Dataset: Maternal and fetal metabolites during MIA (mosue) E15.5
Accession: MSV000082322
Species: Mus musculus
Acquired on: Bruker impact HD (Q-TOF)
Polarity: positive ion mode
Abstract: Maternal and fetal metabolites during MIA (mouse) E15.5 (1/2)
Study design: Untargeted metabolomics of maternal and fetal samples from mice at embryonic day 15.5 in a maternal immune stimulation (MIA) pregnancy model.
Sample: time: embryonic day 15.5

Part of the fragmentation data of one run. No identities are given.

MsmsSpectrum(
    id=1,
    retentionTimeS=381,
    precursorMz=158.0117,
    moz=np.array([151.976, 150.061, 128.949, 116.987, 116.000, 114.971, 102.090, 100.989, 98.967]),
    rel=np.array([96, 93, 93, 79, 93, 54, 96, 100, 50])
)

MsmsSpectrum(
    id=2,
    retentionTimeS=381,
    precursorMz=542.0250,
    moz=np.array([519.501, 510.512, 510.003, 508.001, 507.495, 499.223, 499.000, 498.488, 451.481, 433.944, 361.978, 339.974, 241.280, 205.006]),
    rel=np.array([4, 14, 39, 13, 43, 5, 16, 100, 7, 5, 5, 4, 6, 5])
)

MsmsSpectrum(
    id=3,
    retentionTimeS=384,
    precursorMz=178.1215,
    moz=np.array([178.124, 158.997, 148.026, 131.003, 103.075, 103.037, 98.974]),
    rel=np.array([100, 8, 4, 8, 9, 8, 7])
)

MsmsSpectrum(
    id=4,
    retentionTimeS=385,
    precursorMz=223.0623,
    moz=np.array([223.062, 207.027, 190.996, 189.136, 182.988, 180.974, 178.123, 165.056, 164.086, 158.009, 140.003, 133.090, 116.987, 113.966]),
    rel=np.array([100, 59, 10, 14, 10, 11, 17, 17, 10, 18, 13, 13, 10, 10])
)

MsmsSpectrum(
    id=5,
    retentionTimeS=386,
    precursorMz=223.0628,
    moz=np.array([223.061, 209.011, 208.033, 207.031, 202.103, 182.962, 179.117, 159.967, 159.008, 149.059, 139.999, 121.097, 119.085, 118.035]),
    rel=np.array([100, 9, 10, 23, 6, 6, 7, 6, 7, 6, 14, 6, 5, 6])
)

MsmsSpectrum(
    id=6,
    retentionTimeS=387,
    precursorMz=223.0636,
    moz=np.array([223.061, 221.016, 199.998, 191.007, 189.024, 184.161, 182.982, 181.985, 180.975, 164.095, 158.012, 149.018, 140.001, 84.956]),
    rel=np.array([100, 18, 14, 14, 16, 24, 18, 30, 15, 14, 13, 30, 16, 19])
)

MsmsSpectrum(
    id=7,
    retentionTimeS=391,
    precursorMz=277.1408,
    moz=np.array([277.139, 258.156, 253.008, 240.935, 230.005, 211.982, 194.980, 193.976, 165.023, 154.928, 124.008, 117.067, 101.063, 91.052]),
    rel=np.array([100, 7, 7, 8, 12, 12, 7, 8, 10, 10, 8, 7, 9, 8])
)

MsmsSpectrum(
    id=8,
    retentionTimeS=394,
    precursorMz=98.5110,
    moz=np.array([96.008, 87.003, 82.994, 77.996]),
    rel=np.array([29, 100, 13, 13])
)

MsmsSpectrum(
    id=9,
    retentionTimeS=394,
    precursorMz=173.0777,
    moz=np.array([173.077, 162.976, 155.101, 150.015, 149.961, 149.940, 149.006, 137.964, 132.001, 131.930, 130.060, 116.923, 113.059, 88.988]),
    rel=np.array([100, 9, 14, 8, 7, 7, 11, 10, 16, 20, 16, 7, 8, 11])
)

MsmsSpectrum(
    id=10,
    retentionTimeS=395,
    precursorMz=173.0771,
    moz=np.array([173.077, 167.955, 167.014, 155.107, 151.943, 150.013, 149.942, 141.072, 132.984, 132.959, 131.929, 121.007, 98.975, 81.023]),
    rel=np.array([100, 10, 5, 6, 6, 4, 19, 8, 7, 17, 41, 5, 5, 6])
)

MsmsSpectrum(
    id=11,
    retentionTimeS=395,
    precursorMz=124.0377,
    moz=np.array([124.038, 115.961, 107.059, 99.946, 90.946, 78.032]),
    rel=np.array([100, 1, 2, 1, 2, 2])
)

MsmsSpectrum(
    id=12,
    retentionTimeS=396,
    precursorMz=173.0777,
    moz=np.array([173.076, 155.971, 154.059, 153.972, 150.968, 150.892, 150.008, 149.938, 137.055, 132.891, 131.997, 131.928, 130.966, 90.947]),
    rel=np.array([100, 7, 8, 6, 13, 13, 20, 6, 10, 7, 8, 48, 9, 9])
)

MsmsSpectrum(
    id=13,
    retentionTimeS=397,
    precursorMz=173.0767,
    moz=np.array([173.077, 167.951, 150.012, 149.946, 132.994, 132.890, 132.002, 131.928, 130.997, 122.016, 104.007]),
    rel=np.array([100, 15, 7, 6, 7, 5, 22, 16, 18, 9, 9])
)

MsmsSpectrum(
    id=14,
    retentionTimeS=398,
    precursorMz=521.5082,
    moz=np.array([518.616, 507.499, 498.988, 498.735, 498.488, 454.935, 452.953, 451.486, 442.478, 403.443, 299.958, 256.935, 224.984, 115.076]),
    rel=np.array([14, 38, 26, 14, 100, 13, 12, 24, 14, 13, 14, 12, 14, 13])
)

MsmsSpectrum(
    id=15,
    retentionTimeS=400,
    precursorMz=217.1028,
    moz=np.array([217.103, 207.019, 196.985, 181.029, 176.023, 165.073, 153.973, 151.928, 133.926, 131.928, 129.989, 88.072, 82.945, 81.069]),
    rel=np.array([100, 8, 8, 10, 11, 10, 8, 15, 8, 8, 9, 9, 8, 7])
)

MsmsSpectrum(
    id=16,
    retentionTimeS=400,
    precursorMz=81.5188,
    moz=np.array([79.016, 78.987, 77.830, 76.515]),
    rel=np.array([100, 25, 10, 82])
)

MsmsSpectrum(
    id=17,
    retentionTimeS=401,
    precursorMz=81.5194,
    moz=np.array([79.017, 76.515]),
    rel=np.array([100, 22])
)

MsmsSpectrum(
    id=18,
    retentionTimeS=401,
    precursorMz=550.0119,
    moz=np.array([545.975, 538.503, 535.994, 531.513, 528.001, 527.505, 527.001, 526.501, 475.046, 470.980, 388.270, 368.062, 299.131, 115.959]),
    rel=np.array([19, 20, 13, 13, 14, 34, 100, 25, 12, 21, 12, 12, 15, 21])
)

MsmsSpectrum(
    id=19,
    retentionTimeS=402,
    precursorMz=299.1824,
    moz=np.array([299.181, 289.025, 287.118, 284.978, 268.057, 251.991, 235.044, 229.159, 224.987, 210.857, 207.170, 159.008, 151.936, 109.098]),
    rel=np.array([100, 4, 4, 5, 5, 5, 4, 6, 5, 4, 5, 4, 4, 4])
)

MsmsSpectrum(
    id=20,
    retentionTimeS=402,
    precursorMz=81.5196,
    moz=np.array([79.522, 79.504, 79.051, 79.017, 76.516]),
    rel=np.array([17, 4, 6, 100, 25])
)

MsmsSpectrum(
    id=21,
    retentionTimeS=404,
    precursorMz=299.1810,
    moz=np.array([299.181, 279.236, 262.057, 257.246, 256.002, 243.056, 241.143, 220.127, 170.997, 136.005, 128.981, 124.087, 89.057, 80.947]),
    rel=np.array([100, 10, 10, 16, 10, 9, 14, 12, 12, 12, 10, 10, 12, 12])
)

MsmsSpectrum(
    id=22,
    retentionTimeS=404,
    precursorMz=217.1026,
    moz=np.array([217.104, 193.018, 191.967, 188.987, 181.069, 153.939, 153.121, 147.055, 140.996, 133.006, 116.979, 114.960, 98.974, 90.974]),
    rel=np.array([100, 16, 9, 9, 8, 7, 7, 11, 7, 10, 7, 7, 8, 7])
)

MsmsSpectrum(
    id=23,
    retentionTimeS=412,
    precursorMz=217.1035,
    moz=np.array([217.104, 204.013, 195.096, 184.063, 176.019, 174.990, 159.013, 158.011, 133.928, 126.046, 123.112, 123.082, 105.067, 84.957]),
    rel=np.array([100, 7, 11, 7, 10, 12, 6, 7, 13, 7, 7, 10, 10, 7])
)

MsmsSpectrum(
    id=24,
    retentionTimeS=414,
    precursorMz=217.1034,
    moz=np.array([217.104, 204.066, 194.985, 193.009, 192.955, 158.012, 152.924, 151.940, 144.062, 135.924, 134.881, 133.960, 118.050, 98.977]),
    rel=np.array([100, 8, 14, 9, 6, 5, 6, 10, 6, 6, 6, 7, 9, 20])
)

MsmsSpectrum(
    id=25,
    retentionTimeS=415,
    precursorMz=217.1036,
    moz=np.array([217.103, 207.057, 201.041, 193.004, 174.951, 172.023, 169.945, 158.016, 155.936, 140.991, 133.926, 126.026, 98.974, 83.021]),
    rel=np.array([100, 7, 7, 8, 19, 7, 7, 12, 7, 9, 8, 8, 9, 7])
)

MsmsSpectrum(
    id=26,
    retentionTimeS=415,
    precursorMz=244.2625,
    moz=np.array([244.262, 239.131, 221.983, 221.028, 203.105, 203.024, 202.008, 201.975, 162.963, 152.998, 141.995, 140.988, 140.845, 139.016]),
    rel=np.array([100, 6, 6, 7, 5, 8, 5, 5, 6, 12, 10, 6, 6, 11])
)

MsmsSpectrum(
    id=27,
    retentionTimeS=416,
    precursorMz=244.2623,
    moz=np.array([244.262, 240.991, 227.068, 220.022, 214.144, 207.134, 188.955, 184.004, 164.941, 159.004, 143.985, 116.003, 109.098, 85.103]),
    rel=np.array([100, 7, 12, 19, 13, 8, 7, 8, 10, 9, 8, 13, 6, 7])
)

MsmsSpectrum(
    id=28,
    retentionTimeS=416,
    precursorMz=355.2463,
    moz=np.array([355.242, 315.961, 311.987, 301.161, 298.777, 292.169, 289.002, 277.187, 259.103, 249.070, 215.152, 155.081, 152.076, 143.041]),
    rel=np.array([100, 12, 16, 19, 14, 10, 18, 13, 15, 10, 9, 9, 9, 12])
)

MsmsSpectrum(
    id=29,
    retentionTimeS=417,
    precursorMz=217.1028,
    moz=np.array([217.105, 204.004, 202.086, 193.017, 174.899, 170.980, 158.011, 155.978, 152.971, 144.892, 141.000, 134.955, 121.946, 76.928]),
    rel=np.array([100, 9, 7, 6, 6, 6, 10, 6, 6, 7, 8, 7, 6, 6])
)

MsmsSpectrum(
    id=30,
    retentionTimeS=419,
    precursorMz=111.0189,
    moz=np.array([106.009, 99.013, 97.987, 97.028, 97.003, 96.008, 90.948, 88.021, 88.002, 87.003, 83.996, 82.995, 79.017, 77.997]),
    rel=np.array([9, 42, 8, 14, 20, 39, 10, 9, 20, 100, 9, 8, 28, 32])
)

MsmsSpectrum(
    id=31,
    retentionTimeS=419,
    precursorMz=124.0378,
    moz=np.array([124.037, 122.015, 114.934, 113.964, 112.035, 106.030, 90.950]),
    rel=np.array([100, 1, 1, 2, 2, 1, 1])
)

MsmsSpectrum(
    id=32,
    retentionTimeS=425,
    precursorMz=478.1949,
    moz=np.array([478.194, 450.198, 442.747, 437.952, 419.116, 416.751, 371.913, 362.991, 342.151, 300.141, 240.120, 227.118, 210.010, 171.068]),
    rel=np.array([100, 16, 11, 11, 11, 11, 12, 14, 11, 11, 11, 21, 10, 13])
)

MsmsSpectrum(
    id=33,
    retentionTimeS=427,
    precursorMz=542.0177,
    moz=np.array([519.013, 510.007, 507.992, 507.504, 500.975, 498.982, 498.494, 454.932, 453.938, 451.493, 395.483, 352.169, 339.984, 95.086]),
    rel=np.array([18, 63, 10, 31, 8, 16, 100, 9, 9, 9, 18, 8, 8, 10])
)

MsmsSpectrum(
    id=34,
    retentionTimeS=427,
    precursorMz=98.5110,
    moz=np.array([88.000, 87.003]),
    rel=np.array([15, 100])
)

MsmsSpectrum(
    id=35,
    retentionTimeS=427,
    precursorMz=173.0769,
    moz=np.array([173.077, 168.094, 155.057, 154.964, 154.080, 153.957, 149.953, 145.021, 139.013, 132.001, 131.929, 128.107, 113.988, 85.931]),
    rel=np.array([100, 9, 4, 4, 4, 6, 5, 9, 5, 15, 15, 6, 6, 6])
)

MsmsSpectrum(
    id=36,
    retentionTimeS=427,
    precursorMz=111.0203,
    moz=np.array([111.017, 100.027, 99.948, 99.014, 97.011, 96.010, 89.993, 88.048, 88.022, 88.002, 87.005, 83.051, 82.999, 78.994]),
    rel=np.array([32, 20, 18, 25, 16, 48, 19, 23, 60, 66, 100, 31, 31, 24])
)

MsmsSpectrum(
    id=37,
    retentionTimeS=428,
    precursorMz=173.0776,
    moz=np.array([173.076, 151.939, 150.004, 149.958, 137.987, 133.927, 131.990, 131.948, 131.924, 131.044, 131.012, 84.077]),
    rel=np.array([100, 6, 6, 19, 14, 5, 17, 6, 14, 7, 6, 10])
)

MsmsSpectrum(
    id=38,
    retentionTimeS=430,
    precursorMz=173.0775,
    moz=np.array([173.078, 164.942, 164.071, 157.017, 150.015, 149.940, 149.041, 147.072, 143.975, 133.934, 131.930, 120.909, 108.016, 84.957]),
    rel=np.array([100, 6, 9, 7, 7, 20, 8, 8, 6, 8, 30, 6, 10, 7])
)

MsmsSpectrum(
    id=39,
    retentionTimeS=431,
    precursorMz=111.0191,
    moz=np.array([108.019, 106.015, 100.008, 99.012, 98.016, 97.992, 93.002, 88.002, 87.002, 79.017, 78.998, 77.999]),
    rel=np.array([23, 21, 23, 23, 41, 15, 15, 22, 83, 13, 16, 100])
)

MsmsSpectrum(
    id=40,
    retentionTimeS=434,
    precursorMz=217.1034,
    moz=np.array([217.105, 206.015, 205.189, 195.043, 176.990, 174.955, 158.010, 151.986, 151.933, 140.004, 115.998, 113.959, 108.044, 90.971]),
    rel=np.array([100, 14, 8, 8, 16, 12, 8, 6, 8, 9, 7, 6, 7, 9])
)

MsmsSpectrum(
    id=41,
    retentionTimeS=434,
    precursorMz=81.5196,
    moz=np.array([79.520, 79.040, 79.017, 76.516]),
    rel=np.array([4, 10, 100, 7])
)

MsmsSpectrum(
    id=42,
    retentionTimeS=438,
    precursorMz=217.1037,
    moz=np.array([217.103, 201.986, 197.043, 194.983, 194.960, 193.985, 172.958, 171.007, 158.013, 151.935, 139.997, 132.962, 131.002, 109.001]),
    rel=np.array([100, 7, 7, 16, 7, 7, 10, 11, 6, 7, 6, 6, 8, 6])
)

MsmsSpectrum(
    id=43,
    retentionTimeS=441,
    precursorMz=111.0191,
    moz=np.array([109.024, 106.014, 101.008, 100.032, 99.010, 97.028, 97.009, 96.009, 89.009, 88.021, 87.003, 82.996, 78.999, 77.997]),
    rel=np.array([41, 17, 15, 15, 41, 16, 29, 26, 16, 28, 100, 15, 29, 59])
)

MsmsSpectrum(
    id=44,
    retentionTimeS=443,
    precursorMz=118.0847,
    moz=np.array([118.084, 115.054, 113.019, 99.976, 98.973, 95.085, 94.943, 85.945]),
    rel=np.array([100, 3, 6, 4, 10, 6, 5, 5])
)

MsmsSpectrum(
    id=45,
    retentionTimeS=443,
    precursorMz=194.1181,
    moz=np.array([194.119, 180.083, 179.051, 170.060, 169.948, 160.010, 158.017, 156.007, 148.105, 136.002, 135.043, 132.889, 130.005, 106.967]),
    rel=np.array([100, 10, 8, 9, 9, 12, 7, 10, 9, 9, 30, 10, 12, 7])
)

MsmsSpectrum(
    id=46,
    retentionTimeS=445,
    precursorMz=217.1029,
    moz=np.array([217.103, 212.989, 204.052, 198.007, 190.037, 177.011, 176.952, 175.088, 138.126, 134.994, 134.936, 133.931, 132.956, 98.973]),
    rel=np.array([100, 7, 8, 7, 8, 13, 8, 8, 10, 11, 7, 10, 8, 7])
)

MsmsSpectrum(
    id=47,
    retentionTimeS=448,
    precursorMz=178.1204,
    moz=np.array([178.119, 166.098, 166.068, 149.060, 149.008, 143.972, 141.017, 125.116, 119.050, 115.999, 98.969]),
    rel=np.array([100, 4, 16, 10, 6, 9, 14, 13, 18, 21, 10])
)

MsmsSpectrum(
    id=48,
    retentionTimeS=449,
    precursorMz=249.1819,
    moz=np.array([249.184, 245.091, 240.137, 237.225, 232.867, 212.107, 211.079, 203.088, 176.889, 170.059, 169.102, 163.054, 126.031, 86.096]),
    rel=np.array([100, 14, 8, 5, 9, 9, 7, 10, 6, 11, 9, 8, 9, 10])
)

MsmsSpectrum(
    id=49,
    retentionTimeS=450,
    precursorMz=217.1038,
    moz=np.array([217.105, 197.084, 195.019, 174.954, 169.948, 169.120, 156.976, 147.937, 142.955, 141.011, 134.882, 133.925, 98.975, 92.904]),
    rel=np.array([100, 7, 7, 8, 7, 11, 9, 6, 10, 9, 9, 11, 9, 12])
)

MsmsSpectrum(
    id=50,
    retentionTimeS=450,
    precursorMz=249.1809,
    moz=np.array([245.093, 237.091, 236.089, 233.048, 227.080, 181.071, 178.056, 169.050, 136.084, 135.077, 120.088, 119.085, 98.974, 86.978]),
    rel=np.array([94, 17, 79, 25, 22, 14, 45, 100, 19, 47, 13, 27, 19, 15])
)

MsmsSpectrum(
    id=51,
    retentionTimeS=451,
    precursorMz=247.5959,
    moz=np.array([245.094, 236.086, 227.084, 203.026, 191.035, 178.056, 169.052, 159.003, 147.037, 139.012, 135.080, 124.086, 115.038, 107.083]),
    rel=np.array([100, 48, 25, 9, 6, 25, 41, 9, 8, 7, 38, 8, 6, 16])
)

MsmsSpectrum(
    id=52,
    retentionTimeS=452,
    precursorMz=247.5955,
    moz=np.array([245.093, 236.087, 227.081, 191.123, 191.039, 173.815, 173.009, 172.060, 169.051, 164.994, 158.997, 148.889, 141.037, 135.078]),
    rel=np.array([100, 93, 41, 12, 16, 13, 15, 16, 59, 14, 13, 11, 12, 66])
)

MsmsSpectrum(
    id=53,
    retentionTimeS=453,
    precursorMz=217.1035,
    moz=np.array([217.103, 215.080, 195.064, 174.960, 174.022, 173.982, 165.814, 164.104, 159.007, 158.003, 150.963, 109.098, 107.008, 98.986]),
    rel=np.array([100, 5, 11, 7, 5, 6, 5, 10, 10, 7, 6, 8, 7, 8])
)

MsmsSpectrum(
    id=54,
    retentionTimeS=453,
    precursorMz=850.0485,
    moz=np.array([850.043, 809.019, 807.999, 807.899, 675.979, 655.958, 563.960, 438.206, 437.190, 399.223, 348.982, 241.847, 227.923, 120.079]),
    rel=np.array([33, 8, 100, 6, 10, 5, 8, 10, 72, 5, 6, 6, 5, 5])
)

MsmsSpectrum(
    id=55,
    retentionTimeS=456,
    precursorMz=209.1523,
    moz=np.array([209.152, 203.017, 192.138, 188.110, 175.100, 175.027, 168.042, 157.014, 150.065, 149.051, 143.998, 140.049, 128.986, 125.984]),
    rel=np.array([100, 13, 20, 15, 11, 11, 11, 17, 10, 14, 10, 14, 10, 21])
)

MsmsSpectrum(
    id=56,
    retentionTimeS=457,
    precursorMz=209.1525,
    moz=np.array([209.149, 186.986, 171.027, 168.980, 166.964, 162.994, 151.056, 144.127, 143.994, 140.110, 125.983, 101.083, 97.062, 84.958]),
    rel=np.array([100, 13, 9, 11, 11, 11, 11, 15, 22, 8, 9, 9, 10, 12])
)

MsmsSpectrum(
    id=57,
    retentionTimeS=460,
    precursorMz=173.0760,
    moz=np.array([173.077, 167.972, 155.974, 149.937, 144.954, 133.928, 132.004, 131.949, 131.925, 119.082, 114.952, 90.902]),
    rel=np.array([100, 7, 5, 25, 5, 7, 18, 4, 10, 5, 8, 4])
)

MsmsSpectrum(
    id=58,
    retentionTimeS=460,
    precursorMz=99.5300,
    moz=np.array([97.007, 96.010, 93.050, 87.002, 83.994, 78.997, 77.999]),
    rel=np.array([24, 100, 24, 43, 35, 22, 28])
)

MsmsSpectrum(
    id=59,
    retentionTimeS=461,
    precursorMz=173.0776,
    moz=np.array([173.078, 170.987, 167.018, 165.007, 156.136, 149.938, 142.038, 133.927, 133.027, 131.999, 131.951, 131.927, 130.058]),
    rel=np.array([100, 10, 5, 8, 7, 9, 10, 6, 10, 7, 6, 31, 6])
)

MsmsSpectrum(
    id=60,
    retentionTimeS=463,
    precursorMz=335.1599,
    moz=np.array([335.163, 333.343, 326.946, 295.024, 293.021, 290.012, 272.829, 272.107, 271.088, 271.030, 269.859, 225.020, 218.078, 135.008]),
    rel=np.array([100, 18, 14, 19, 17, 13, 10, 11, 11, 11, 10, 15, 13, 17])
)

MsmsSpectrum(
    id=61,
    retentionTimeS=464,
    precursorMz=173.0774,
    moz=np.array([173.078, 168.993, 154.967, 150.034, 149.934, 148.983, 135.044, 133.930, 132.002, 131.951, 131.926, 130.007, 103.954, 87.064]),
    rel=np.array([100, 6, 10, 8, 12, 5, 6, 6, 11, 7, 3, 7, 6, 4])
)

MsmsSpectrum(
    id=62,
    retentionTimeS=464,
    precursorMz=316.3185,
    moz=np.array([309.159, 293.967, 293.067, 285.040, 279.229, 241.176, 234.979, 218.064, 197.027, 179.134, 170.998, 154.028, 147.993, 95.088]),
    rel=np.array([80, 66, 45, 87, 41, 43, 57, 57, 100, 45, 57, 61, 52, 41])
)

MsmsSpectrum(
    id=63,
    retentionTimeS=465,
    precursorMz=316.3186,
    moz=np.array([316.318, 299.250, 285.945, 281.251, 269.882, 269.057, 266.981, 260.128, 258.981, 254.930, 247.941, 227.910, 97.103, 97.023]),
    rel=np.array([100, 23, 15, 16, 16, 14, 17, 18, 14, 15, 15, 15, 23, 16])
)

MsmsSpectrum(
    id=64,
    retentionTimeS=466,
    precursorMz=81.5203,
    moz=np.array([79.517, 79.017, 76.514]),
    rel=np.array([21, 100, 53])
)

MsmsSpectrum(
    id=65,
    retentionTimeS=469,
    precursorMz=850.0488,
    moz=np.array([850.047, 811.034, 809.004, 807.999, 695.993, 675.977, 619.342, 543.952, 437.188, 431.920, 319.933, 249.904, 200.106, 159.108]),
    rel=np.array([35, 4, 12, 100, 4, 11, 5, 7, 22, 4, 4, 4, 4, 4])
)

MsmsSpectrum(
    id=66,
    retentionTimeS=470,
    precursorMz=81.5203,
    moz=np.array([79.099, 79.016, 76.515]),
    rel=np.array([10, 100, 21])
)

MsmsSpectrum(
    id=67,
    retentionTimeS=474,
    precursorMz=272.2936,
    moz=np.array([272.291, 249.882, 243.017, 229.998, 223.023, 214.983, 200.039, 199.019, 196.143, 193.085, 169.012, 165.085, 140.917, 113.937]),
    rel=np.array([100, 8, 12, 8, 10, 8, 8, 16, 10, 8, 13, 11, 10, 10])
)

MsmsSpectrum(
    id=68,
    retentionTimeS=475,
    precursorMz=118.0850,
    moz=np.array([118.084, 94.942]),
    rel=np.array([100, 6])
)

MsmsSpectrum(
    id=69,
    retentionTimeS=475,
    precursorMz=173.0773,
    moz=np.array([173.078, 171.006, 170.957, 157.980, 155.105, 154.964, 150.014, 143.971, 140.979, 133.940, 132.958, 132.002, 131.933, 131.091]),
    rel=np.array([100, 7, 10, 5, 9, 24, 7, 7, 9, 12, 7, 7, 18, 8])
)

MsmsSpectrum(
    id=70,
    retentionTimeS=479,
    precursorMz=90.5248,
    moz=np.array([88.023, 88.003, 87.004, 83.996, 82.995, 79.016, 78.999]),
    rel=np.array([50, 42, 100, 28, 22, 53, 17])
)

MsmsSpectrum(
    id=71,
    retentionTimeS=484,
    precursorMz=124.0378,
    moz=np.array([124.037, 115.957, 113.962, 106.055, 101.949, 99.944, 97.026, 83.057]),
    rel=np.array([100, 2, 3, 2, 1, 1, 2, 1])
)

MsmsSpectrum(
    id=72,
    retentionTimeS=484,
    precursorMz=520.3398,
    moz=np.array([520.342, 507.498, 503.191, 498.489, 481.230, 461.277, 459.866, 281.057, 185.075, 185.053, 184.104, 184.073, 147.117, 86.096]),
    rel=np.array([66, 7, 6, 8, 11, 4, 4, 4, 13, 5, 4, 100, 4, 5])
)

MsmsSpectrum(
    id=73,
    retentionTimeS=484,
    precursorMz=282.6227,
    moz=np.array([272.212, 271.090, 228.976, 212.864, 210.965, 192.957, 154.941, 138.943, 136.933, 130.998, 125.057, 118.919, 109.103, 109.073]),
    rel=np.array([34, 33, 73, 33, 100, 56, 89, 37, 61, 30, 37, 50, 35, 29])
)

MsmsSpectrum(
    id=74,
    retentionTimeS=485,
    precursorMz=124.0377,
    moz=np.array([124.037, 113.960, 107.063]),
    rel=np.array([100, 1, 1])
)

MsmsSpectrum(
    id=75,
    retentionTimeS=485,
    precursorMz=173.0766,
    moz=np.array([173.077, 170.968, 169.953, 162.079, 154.967, 151.939, 151.018, 137.964, 133.044, 132.956, 125.967, 115.960, 110.019, 90.947]),
    rel=np.array([100, 7, 7, 11, 7, 18, 7, 15, 10, 9, 11, 6, 9, 9])
)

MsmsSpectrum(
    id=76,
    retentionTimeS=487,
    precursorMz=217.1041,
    moz=np.array([217.106, 215.084, 207.937, 200.977, 176.944, 174.952, 173.958, 151.938, 140.000, 135.922, 133.930, 132.963, 119.059, 114.066]),
    rel=np.array([100, 6, 7, 5, 4, 13, 7, 7, 5, 7, 12, 4, 5, 6])
)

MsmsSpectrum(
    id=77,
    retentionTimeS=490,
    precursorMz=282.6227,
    moz=np.array([246.782, 243.135, 228.978, 210.970, 207.909, 198.940, 192.956, 190.958, 168.993, 166.987, 165.019, 154.941, 136.930, 118.918]),
    rel=np.array([34, 100, 45, 27, 20, 21, 50, 28, 18, 22, 20, 30, 74, 19])
)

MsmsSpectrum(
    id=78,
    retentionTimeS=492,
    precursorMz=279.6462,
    moz=np.array([245.229, 241.106, 239.971, 228.991, 195.944, 193.913, 192.014, 167.049, 164.996, 162.945, 138.967, 124.998, 112.989, 104.104]),
    rel=np.array([56, 56, 89, 57, 67, 56, 57, 74, 59, 56, 56, 78, 100, 91])
)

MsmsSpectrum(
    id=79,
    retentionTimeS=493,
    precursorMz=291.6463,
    moz=np.array([273.994, 267.860, 255.120, 248.003, 247.941, 219.070, 200.085, 193.913, 180.958, 179.103, 162.947, 107.083, 104.103, 86.097]),
    rel=np.array([36, 33, 41, 38, 39, 31, 32, 52, 48, 32, 100, 32, 31, 31])
)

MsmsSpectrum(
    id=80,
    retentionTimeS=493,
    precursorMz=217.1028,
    moz=np.array([217.104, 214.969, 204.093, 194.021, 179.079, 176.959, 174.955, 171.028, 153.994, 151.939, 135.925, 133.929, 126.991, 86.955]),
    rel=np.array([100, 6, 7, 7, 6, 12, 6, 7, 7, 12, 15, 6, 5, 12])
)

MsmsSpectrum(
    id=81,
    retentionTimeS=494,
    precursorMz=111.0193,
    moz=np.array([111.022, 109.015, 106.013, 100.010, 99.012, 98.013, 97.009, 96.009, 91.009, 88.003, 87.004, 83.995, 78.998, 77.999]),
    rel=np.array([10, 11, 22, 32, 49, 18, 81, 52, 11, 77, 100, 21, 38, 27])
)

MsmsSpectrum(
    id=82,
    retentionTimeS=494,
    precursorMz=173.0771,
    moz=np.array([173.078, 167.936, 159.938, 155.001, 154.954, 153.958, 151.965, 150.971, 150.014, 149.935, 148.027, 145.062, 132.004, 131.927]),
    rel=np.array([100, 10, 9, 8, 11, 8, 10, 9, 10, 8, 14, 9, 20, 41])
)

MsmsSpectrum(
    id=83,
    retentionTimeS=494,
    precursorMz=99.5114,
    moz=np.array([98.007, 97.009, 96.030, 96.008, 95.007, 89.001, 88.022, 88.004, 87.003, 82.993, 79.995, 77.998]),
    rel=np.array([16, 100, 12, 20, 10, 17, 20, 42, 76, 16, 19, 59])
)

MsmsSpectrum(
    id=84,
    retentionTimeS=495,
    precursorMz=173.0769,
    moz=np.array([173.078, 159.938, 149.989, 149.928, 146.978, 137.958, 132.002, 131.925, 128.049, 115.049, 114.091, 109.097]),
    rel=np.array([100, 4, 5, 3, 6, 5, 6, 10, 7, 5, 5, 5])
)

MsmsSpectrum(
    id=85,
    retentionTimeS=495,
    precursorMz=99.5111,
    moz=np.array([97.008, 95.009, 90.946, 89.001, 88.027, 88.004, 87.993, 87.002, 85.022, 82.995, 78.999, 74.935]),
    rel=np.array([16, 17, 11, 12, 30, 39, 18, 100, 18, 16, 24, 10])
)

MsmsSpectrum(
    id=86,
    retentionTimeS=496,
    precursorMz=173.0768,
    moz=np.array([173.076, 151.941, 150.972, 150.014, 149.932, 133.931, 132.932, 132.001, 131.972, 131.928, 129.036, 113.937, 103.947, 90.903]),
    rel=np.array([100, 12, 18, 10, 10, 11, 5, 5, 5, 17, 5, 6, 7, 6])
)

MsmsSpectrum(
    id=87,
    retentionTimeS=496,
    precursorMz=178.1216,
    moz=np.array([178.119, 171.028, 138.125, 137.920, 135.928, 128.968, 120.050, 119.050, 118.926]),
    rel=np.array([100, 3, 8, 5, 29, 7, 5, 16, 13])
)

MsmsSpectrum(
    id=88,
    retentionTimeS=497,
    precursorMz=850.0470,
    moz=np.array([850.046, 813.072, 809.009, 807.999, 807.897, 695.980, 675.982, 630.795, 607.424, 600.887, 333.855, 248.957, 201.129, 164.955]),
    rel=np.array([53, 7, 14, 100, 8, 6, 12, 8, 7, 7, 6, 6, 6, 6])
)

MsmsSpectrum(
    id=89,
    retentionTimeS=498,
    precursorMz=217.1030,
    moz=np.array([217.103, 202.114, 194.001, 177.000, 176.950, 157.032, 151.939, 140.998, 140.003, 135.927, 133.924, 100.985, 98.974, 97.988]),
    rel=np.array([100, 5, 10, 4, 4, 5, 10, 6, 7, 16, 6, 6, 11, 5])
)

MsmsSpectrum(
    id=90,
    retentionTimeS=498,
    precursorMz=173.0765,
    moz=np.array([173.078, 169.994, 167.952, 161.023, 155.962, 154.965, 153.953, 139.016, 131.929, 130.099, 127.074, 117.066, 94.944, 90.946]),
    rel=np.array([100, 5, 5, 6, 7, 10, 6, 7, 6, 6, 8, 7, 6, 6])
)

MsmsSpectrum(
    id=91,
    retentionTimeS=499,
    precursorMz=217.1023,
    moz=np.array([217.099, 204.116, 195.114, 192.910, 187.115, 176.980, 176.852, 174.904, 158.014, 153.937, 152.957, 152.896, 133.933, 98.981]),
    rel=np.array([100, 13, 9, 9, 8, 10, 7, 8, 23, 10, 13, 10, 16, 12])
)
